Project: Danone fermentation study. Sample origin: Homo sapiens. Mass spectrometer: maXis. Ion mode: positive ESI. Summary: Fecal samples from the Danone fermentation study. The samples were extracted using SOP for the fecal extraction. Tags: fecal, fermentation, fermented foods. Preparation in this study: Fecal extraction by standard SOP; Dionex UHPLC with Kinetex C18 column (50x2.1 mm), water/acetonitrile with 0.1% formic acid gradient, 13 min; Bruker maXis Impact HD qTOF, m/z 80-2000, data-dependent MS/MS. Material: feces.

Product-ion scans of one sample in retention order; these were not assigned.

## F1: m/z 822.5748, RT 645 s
(81.030 44)
(87.043 48)
(115.074 48)
(117.091 41)
(215.149 37)
(258.168 43)
(261.167 39)
(325.217 82)
(337.124 35)
(373.261 37)
(554.362 50)
(603.415 36)
(725.469 47)
(784.530 39)
(802.895 112)
(803.224 240)
(803.562 147)
(803.896 81)
(818.558 46)
(818.586 49)
(818.888 62)
(819.227 78)
(819.546 41)
(819.612 56)
(819.914 131)
(820.228 91)
(820.575 284)
(820.654 34)
(820.920 292)
(820.992 36)
(821.047 114)
(822.567 999)

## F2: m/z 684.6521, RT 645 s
(78.922 117)
(87.046 178)
(215.137 174)
(259.181 140)
(264.261 148)
(265.258 121)
(266.277 132)
(278.954 132)
(282.283 257)
(283.273 121)
(296.956 151)
(337.103 140)
(365.223 125)
(366.140 329)
(367.146 257)
(382.827 125)
(517.287 132)
(519.261 163)
(533.327 151)
(617.367 121)
(626.906 132)
(644.976 140)
(651.493 117)
(664.454 148)
(666.652 227)
(667.645 379)
(671.187 117)
(680.959 227)
(681.210 745)
(681.471 560)
(681.560 121)
(683.096 117)
(684.657 999)

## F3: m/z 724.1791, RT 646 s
(81.031 511)
(87.044 971)
(101.094 248)
(117.090 302)
(186.124 198)
(203.127 350)
(229.141 294)
(233.174 173)
(244.171 182)
(341.193 205)
(685.437 999)
(686.431 417)
(721.420 196)
(721.505 617)
(721.849 216)
(722.519 258)
(724.176 957)

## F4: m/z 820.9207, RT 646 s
(87.043 243)
(186.120 192)
(255.156 162)
(438.293 219)
(447.292 186)
(467.311 159)
(495.313 223)
(496.329 165)
(503.315 179)
(525.347 331)
(583.899 162)
(641.424 155)
(641.946 155)
(670.037 175)
(737.502 152)
(785.511 155)
(796.550 152)
(802.532 196)
(802.900 196)
(803.233 418)
(817.196 182)
(817.881 226)
(818.222 462)
(818.571 877)
(818.898 746)
(819.237 236)
(820.922 999)

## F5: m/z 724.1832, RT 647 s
(81.033 145)
(87.043 247)
(99.080 150)
(117.092 374)
(229.148 137)
(233.171 195)
(247.837 177)
(267.178 156)
(305.867 166)
(389.258 189)
(438.297 218)
(438.787 199)
(447.296 137)
(679.447 139)
(685.438 999)
(686.445 253)
(704.473 185)
(721.497 158)
(722.486 189)
(724.181 395)

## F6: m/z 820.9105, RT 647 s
(99.081 212)
(115.078 255)
(117.089 337)
(158.964 216)
(200.115 419)
(226.955 199)
(255.157 199)
(313.210 199)
(438.297 376)
(447.299 242)
(448.313 229)
(467.304 488)
(496.332 264)
(737.504 372)
(789.812 212)
(795.537 298)
(796.535 238)
(798.545 229)
(802.893 463)
(803.224 329)
(817.048 264)
(818.088 238)
(818.237 688)
(818.569 943)
(818.894 354)
(819.253 380)
(820.915 999)

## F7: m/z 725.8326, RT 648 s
(81.031 47)
(87.044 92)
(117.090 73)
(175.134 55)
(200.120 29)
(247.832 19)
(306.207 19)
(325.222 36)
(331.221 24)
(363.916 20)
(364.251 19)
(438.281 20)
(447.289 38)
(525.352 22)
(685.436 127)
(686.449 67)
(718.507 34)
(722.225 20)
(723.165 85)
(723.422 22)
(723.501 96)
(723.597 22)
(723.839 134)
(724.003 35)
(724.183 94)
(725.832 999)

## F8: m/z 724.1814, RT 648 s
(81.033 217)
(87.044 469)
(175.132 155)
(197.117 140)
(233.177 154)
(286.852 150)
(305.869 323)
(313.210 152)
(363.909 134)
(445.275 144)
(467.302 289)
(496.268 136)
(505.348 165)
(545.368 193)
(679.475 148)
(685.433 999)
(686.444 295)
(718.174 136)
(718.509 285)
(721.849 132)
(722.477 132)
(722.517 203)
(724.183 237)

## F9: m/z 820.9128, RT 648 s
(87.044 379)
(117.091 398)
(325.213 248)
(389.257 203)
(447.302 173)
(496.341 169)
(496.821 338)
(503.324 169)
(505.348 297)
(525.348 188)
(582.392 203)
(649.399 161)
(670.476 161)
(680.465 199)
(699.473 192)
(737.513 222)
(738.511 169)
(786.010 199)
(795.535 218)
(796.544 387)
(802.887 432)
(803.219 571)
(803.562 222)
(816.586 199)
(817.579 323)
(818.171 169)
(818.224 184)
(818.546 263)
(818.603 368)
(818.900 398)
(819.219 342)
(820.910 999)

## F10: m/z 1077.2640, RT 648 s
(175.134 38)
(203.135 24)
(256.160 34)
(268.868 24)
(300.034 30)
(337.085 29)
(428.334 48)
(437.216 24)
(505.336 37)
(527.342 26)
(563.371 29)
(601.394 26)
(680.469 27)
(685.287 30)
(737.488 30)
(792.035 33)
(792.077 42)
(808.038 35)
(854.619 26)
(861.253 28)
(861.599 39)
(976.336 27)
(976.968 33)
(986.769 24)
(1045.500 34)
(1053.215 33)
(1053.570 27)
(1053.719 58)
(1072.801 26)
(1073.237 88)
(1073.761 108)
(1074.282 125)
(1074.794 73)
(1075.284 114)
(1075.730 668)
(1077.253 999)

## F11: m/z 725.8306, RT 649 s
(87.044 36)
(99.079 16)
(117.091 45)
(215.146 19)
(233.171 24)
(273.188 16)
(305.874 15)
(306.205 18)
(325.217 26)
(331.214 14)
(371.247 15)
(445.272 15)
(447.291 22)
(505.341 19)
(621.417 15)
(679.455 14)
(685.434 73)
(686.438 56)
(718.501 16)
(718.833 15)
(719.177 15)
(723.163 29)
(723.497 64)
(723.834 76)
(724.004 15)
(724.184 82)
(724.256 23)
(725.832 999)

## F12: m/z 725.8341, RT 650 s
(87.044 36)
(117.093 34)
(175.132 24)
(186.122 24)
(215.147 22)
(233.175 19)
(267.175 25)
(273.187 21)
(305.872 26)
(313.198 16)
(380.250 15)
(383.259 16)
(447.295 30)
(563.372 17)
(621.414 26)
(679.462 25)
(685.431 69)
(686.441 32)
(718.499 14)
(722.509 16)
(723.163 14)
(723.503 29)
(723.842 67)
(723.997 21)
(724.172 76)
(724.249 20)
(725.834 999)

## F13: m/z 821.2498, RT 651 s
(81.030 348)
(87.048 342)
(99.080 359)
(117.093 602)
(157.102 359)
(371.241 309)
(380.747 585)
(438.283 359)
(467.314 999)
(496.330 519)
(525.345 309)
(525.863 348)
(554.862 304)
(563.378 304)
(621.414 397)
(726.200 309)
(726.506 376)
(795.542 547)
(796.549 298)
(797.550 436)
(803.221 337)
(803.565 376)
(814.898 458)
(818.912 767)
(819.212 442)
(819.266 337)
(819.598 685)
(821.255 833)

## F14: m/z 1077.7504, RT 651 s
(99.081 48)
(117.091 33)
(145.084 32)
(197.957 37)
(215.114 32)
(221.117 32)
(240.878 36)
(343.929 32)
(354.983 29)
(447.280 42)
(447.321 35)
(563.922 51)
(567.632 29)
(607.371 40)
(622.424 36)
(739.553 30)
(756.974 37)
(803.842 29)
(822.892 34)
(908.154 29)
(963.715 33)
(969.689 31)
(982.743 29)
(1025.817 31)
(1037.203 38)
(1041.159 30)
(1048.691 31)
(1069.407 41)
(1074.274 106)
(1074.387 41)
(1074.759 148)
(1075.284 71)
(1075.716 435)
(1076.113 42)
(1076.222 507)
(1077.751 999)

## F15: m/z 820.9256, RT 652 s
(81.030 162)
(87.042 217)
(99.081 202)
(115.078 153)
(313.192 142)
(380.248 311)
(389.247 160)
(438.791 129)
(505.337 204)
(525.361 217)
(525.855 140)
(554.381 401)
(563.367 204)
(583.389 158)
(615.588 149)
(621.415 158)
(795.542 252)
(796.544 140)
(797.875 140)
(802.892 134)
(803.550 188)
(803.900 156)
(816.559 138)
(818.041 140)
(818.225 234)
(818.569 287)
(818.908 300)
(819.245 177)
(820.917 999)

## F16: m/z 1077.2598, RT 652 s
(87.043 22)
(101.095 28)
(117.091 21)
(175.136 40)
(200.083 24)
(273.160 22)
(329.188 20)
(337.005 26)
(389.242 27)
(621.417 30)
(725.831 47)
(793.556 22)
(795.550 29)
(853.383 21)
(853.585 30)
(855.633 21)
(912.611 32)
(913.857 23)
(937.163 24)
(938.918 22)
(940.522 25)
(991.283 21)
(995.681 25)
(1027.711 21)
(1048.701 22)
(1052.719 39)
(1053.218 24)
(1066.336 22)
(1073.269 34)
(1073.773 22)
(1074.260 104)
(1074.401 22)
(1074.770 100)
(1075.291 90)
(1075.734 212)
(1077.251 999)

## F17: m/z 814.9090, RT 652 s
(87.044 999)
(99.086 383)
(117.090 544)
(175.133 461)
(203.132 443)
(226.954 592)
(233.174 257)
(237.162 263)
(344.905 389)
(380.750 311)
(389.255 604)
(409.271 580)
(438.301 485)
(467.299 323)
(496.325 275)
(506.334 257)
(611.409 263)
(615.585 287)
(616.574 245)
(641.428 389)
(679.470 251)
(699.987 257)
(725.835 239)
(786.015 275)
(793.525 245)
(795.528 329)
(811.575 425)
(812.051 598)
(812.212 754)
(812.540 479)
(812.888 239)

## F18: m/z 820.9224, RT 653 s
(87.043 123)
(99.082 265)
(117.093 92)
(175.133 111)
(186.122 101)
(273.190 113)
(302.710 97)
(305.876 167)
(337.103 97)
(409.267 97)
(438.285 94)
(496.842 102)
(525.875 97)
(563.377 126)
(612.413 135)
(615.596 126)
(787.050 115)
(795.558 203)
(803.572 104)
(814.894 116)
(815.251 171)
(815.913 112)
(818.078 113)
(818.224 137)
(818.568 475)
(818.688 135)
(818.910 356)
(819.234 203)
(820.914 999)

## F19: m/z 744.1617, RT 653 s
(81.030 90)
(101.071 73)
(170.098 82)
(198.121 115)
(200.115 73)
(203.126 84)
(229.143 115)
(240.173 77)
(257.163 92)
(302.206 94)
(334.223 77)
(351.212 94)
(354.231 73)
(385.257 86)
(403.248 94)
(409.780 75)
(435.954 82)
(539.345 73)
(631.830 84)
(677.650 94)
(725.507 376)
(725.671 79)
(725.720 88)
(725.827 320)
(726.166 345)
(727.844 107)
(740.501 75)
(740.862 90)
(741.577 77)
(741.855 79)
(742.504 130)
(744.163 999)

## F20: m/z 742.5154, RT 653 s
(81.030 202)
(87.045 999)
(88.048 206)
(157.122 259)
(175.133 166)
(195.075 206)
(226.950 197)
(233.173 184)
(287.197 197)
(337.110 202)
(353.901 188)
(403.228 158)
(433.231 158)
(487.322 197)
(615.578 241)
(676.651 166)
(725.470 219)
(725.838 272)
(726.169 175)
(729.151 267)
(729.557 193)
(739.003 175)
(739.194 197)
(739.556 184)
(739.603 342)
(740.182 254)
(740.503 442)
(740.840 626)
(742.522 570)

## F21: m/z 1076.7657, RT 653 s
(87.046 64)
(117.092 23)
(128.078 24)
(157.118 39)
(175.132 32)
(226.951 22)
(273.168 21)
(322.962 20)
(392.893 19)
(460.233 23)
(476.319 22)
(563.379 24)
(613.161 21)
(647.444 24)
(667.044 19)
(679.448 37)
(679.491 19)
(742.569 18)
(744.482 19)
(785.988 18)
(882.609 24)
(890.046 19)
(900.634 20)
(903.117 19)
(960.152 18)
(970.697 28)
(1012.269 23)
(1053.212 38)
(1072.781 19)
(1073.257 21)
(1073.757 64)
(1074.277 122)
(1074.779 140)
(1075.077 21)
(1076.752 999)

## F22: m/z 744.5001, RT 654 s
(87.045 158)
(99.082 88)
(101.093 61)
(132.986 59)
(185.113 80)
(203.124 88)
(261.170 64)
(337.106 101)
(343.215 56)
(450.987 56)
(724.259 58)
(725.491 315)
(725.827 238)
(726.164 297)
(726.497 95)
(726.526 109)
(740.506 165)
(740.843 89)
(741.783 62)
(741.988 65)
(742.512 275)
(742.849 348)
(744.497 999)

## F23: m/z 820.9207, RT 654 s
(99.083 143)
(117.090 143)
(313.194 116)
(389.249 109)
(408.260 117)
(409.269 109)
(438.293 161)
(438.791 129)
(467.309 110)
(496.333 112)
(496.839 138)
(505.350 139)
(554.370 124)
(555.371 114)
(583.398 189)
(612.414 217)
(621.418 156)
(641.427 141)
(679.456 163)
(737.488 153)
(786.556 124)
(795.542 114)
(803.237 133)
(817.545 161)
(818.221 104)
(818.572 143)
(818.901 160)
(819.266 240)
(820.914 999)

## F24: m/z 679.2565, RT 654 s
(337.104 548)
(338.121 51)
(365.136 999)
(366.140 187)
(496.832 37)
(631.407 35)
(675.446 52)
(675.958 39)
(676.453 30)
(677.409 263)
(677.479 56)

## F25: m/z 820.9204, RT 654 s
(87.045 211)
(99.081 110)
(101.102 89)
(157.123 189)
(175.133 91)
(273.187 96)
(305.874 94)
(331.229 79)
(380.244 95)
(389.258 119)
(438.290 78)
(447.295 98)
(467.310 87)
(496.333 112)
(525.354 123)
(554.376 81)
(563.372 92)
(583.397 134)
(612.404 80)
(679.464 120)
(737.502 123)
(795.544 94)
(802.885 94)
(816.572 82)
(818.503 80)
(818.568 164)
(818.908 194)
(819.271 106)
(820.919 999)

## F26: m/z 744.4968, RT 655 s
(81.029 71)
(87.044 76)
(155.071 50)
(226.953 128)
(269.139 70)
(315.206 81)
(325.202 76)
(353.902 59)
(354.235 52)
(418.274 52)
(437.280 55)
(516.361 67)
(533.317 61)
(704.505 49)
(725.499 217)
(725.835 311)
(726.173 183)
(726.511 186)
(735.320 63)
(741.182 65)
(741.494 90)
(741.626 54)
(742.009 54)
(742.506 187)
(742.850 311)
(744.492 999)

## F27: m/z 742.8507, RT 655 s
(81.032 819)
(84.065 230)
(87.044 689)
(162.999 223)
(203.133 335)
(233.181 534)
(255.160 261)
(316.706 397)
(334.892 230)
(337.104 261)
(369.207 335)
(501.315 236)
(509.328 242)
(537.610 242)
(676.619 317)
(700.502 286)
(712.314 273)
(725.154 223)
(725.504 379)
(725.838 646)
(739.495 317)
(739.640 254)
(740.511 999)
(740.858 397)
(742.840 546)

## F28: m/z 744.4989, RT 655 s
(87.046 114)
(99.080 44)
(200.118 74)
(203.132 80)
(229.140 45)
(264.150 43)
(319.233 44)
(475.295 48)
(725.506 312)
(725.831 194)
(726.167 161)
(726.509 89)
(729.160 86)
(735.510 41)
(741.173 67)
(741.533 63)
(741.846 71)
(741.989 69)
(742.510 204)
(742.844 197)
(744.496 999)

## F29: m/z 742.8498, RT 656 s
(87.044 909)
(145.085 195)
(200.120 158)
(204.145 161)
(337.097 161)
(341.194 150)
(346.917 165)
(504.838 146)
(568.364 173)
(581.219 139)
(590.366 158)
(679.548 169)
(720.412 139)
(725.156 252)
(725.535 225)
(729.488 199)
(739.613 267)
(740.166 406)
(740.493 282)
(740.853 240)
(741.212 169)
(742.849 999)

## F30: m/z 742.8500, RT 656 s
(81.030 361)
(87.043 501)
(175.136 217)
(186.133 205)
(229.139 163)
(233.175 160)
(258.166 304)
(262.170 160)
(429.279 190)
(475.288 163)
(561.348 197)
(588.396 182)
(603.402 167)
(707.449 258)
(725.508 441)
(725.830 380)
(738.874 209)
(739.592 228)
(739.691 228)
(740.513 277)
(740.849 296)
(741.188 277)
(742.849 999)

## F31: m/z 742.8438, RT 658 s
(81.031 150)
(87.044 556)
(88.047 98)
(175.135 90)
(200.120 196)
(227.812 111)
(229.143 157)
(287.181 125)
(352.216 109)
(357.224 94)
(475.279 117)
(509.333 105)
(519.317 90)
(538.848 115)
(649.407 96)
(705.448 102)
(706.916 90)
(725.828 109)
(729.149 127)
(740.502 142)
(740.862 102)
(741.192 351)
(742.846 999)

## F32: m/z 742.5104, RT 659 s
(81.031 263)
(87.044 840)
(145.084 363)
(200.121 292)
(203.131 170)
(226.952 503)
(258.165 237)
(268.963 233)
(359.204 278)
(437.273 170)
(554.367 237)
(727.502 252)
(739.490 278)
(739.581 200)
(740.429 218)
(740.858 355)
(742.517 999)

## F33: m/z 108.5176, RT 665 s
(77.999 120)
(86.008 136)
(86.946 48)
(87.004 999)
(87.044 39)
(87.058 36)
(88.004 157)
(88.950 52)
(90.903 36)
(96.009 701)
(98.009 170)
(99.949 70)
(100.006 48)
(104.019 61)
(105.017 109)
(106.957 86)

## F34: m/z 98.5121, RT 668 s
(77.998 65)
(82.997 30)
(86.010 35)
(87.005 999)
(88.003 60)
(90.947 68)
(96.010 941)
(96.968 34)
(97.010 421)

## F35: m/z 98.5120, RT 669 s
(77.998 44)
(86.007 40)
(87.004 822)
(88.008 102)
(90.952 59)
(95.010 69)
(96.010 999)
(97.010 225)

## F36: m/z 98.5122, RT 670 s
(77.998 133)
(87.004 999)
(90.949 160)
(95.007 35)
(95.980 34)
(96.009 845)
(97.011 106)

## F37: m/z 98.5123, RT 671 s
(77.999 46)
(80.971 53)
(87.004 953)
(89.939 33)
(90.947 59)
(95.014 54)
(96.009 999)
(97.011 145)

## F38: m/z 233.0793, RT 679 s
(105.037 195)
(123.975 86)
(136.933 66)
(159.016 61)
(169.915 48)
(170.914 142)
(175.921 48)
(180.912 58)
(181.961 79)
(182.922 58)
(186.927 122)
(188.889 46)
(188.921 165)
(191.924 48)
(193.930 157)
(197.016 190)
(204.968 41)
(205.938 63)
(207.912 61)
(209.066 58)
(209.947 114)
(210.940 150)
(211.940 307)
(212.948 66)
(215.019 66)
(224.944 84)
(225.917 86)
(229.931 66)
(233.079 999)

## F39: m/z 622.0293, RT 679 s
(91.039 76)
(124.928 93)
(201.979 85)
(208.957 73)
(211.102 67)
(212.852 70)
(245.927 93)
(247.933 67)
(285.957 70)
(287.949 105)
(309.802 79)
(352.934 70)
(384.770 70)
(389.963 73)
(416.784 67)
(427.991 88)
(428.788 88)
(447.232 91)
(465.672 70)
(482.280 91)
(482.745 120)
(482.786 79)
(493.071 70)
(496.231 93)
(499.756 99)
(513.822 93)
(522.676 96)
(528.396 70)
(532.662 91)
(539.990 85)
(540.011 105)
(544.714 96)
(551.235 102)
(582.740 73)
(594.209 70)
(622.029 999)

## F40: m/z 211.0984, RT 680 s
(85.103 41)
(87.043 48)
(99.042 38)
(105.033 377)
(106.037 64)
(107.086 34)
(109.102 50)
(135.071 65)
(149.061 999)
(150.064 40)
(170.912 100)
(174.119 55)
(175.098 43)
(175.919 46)
(186.923 40)
(188.926 162)
(193.930 187)
(201.029 74)
(202.876 31)
(204.942 40)
(206.925 41)
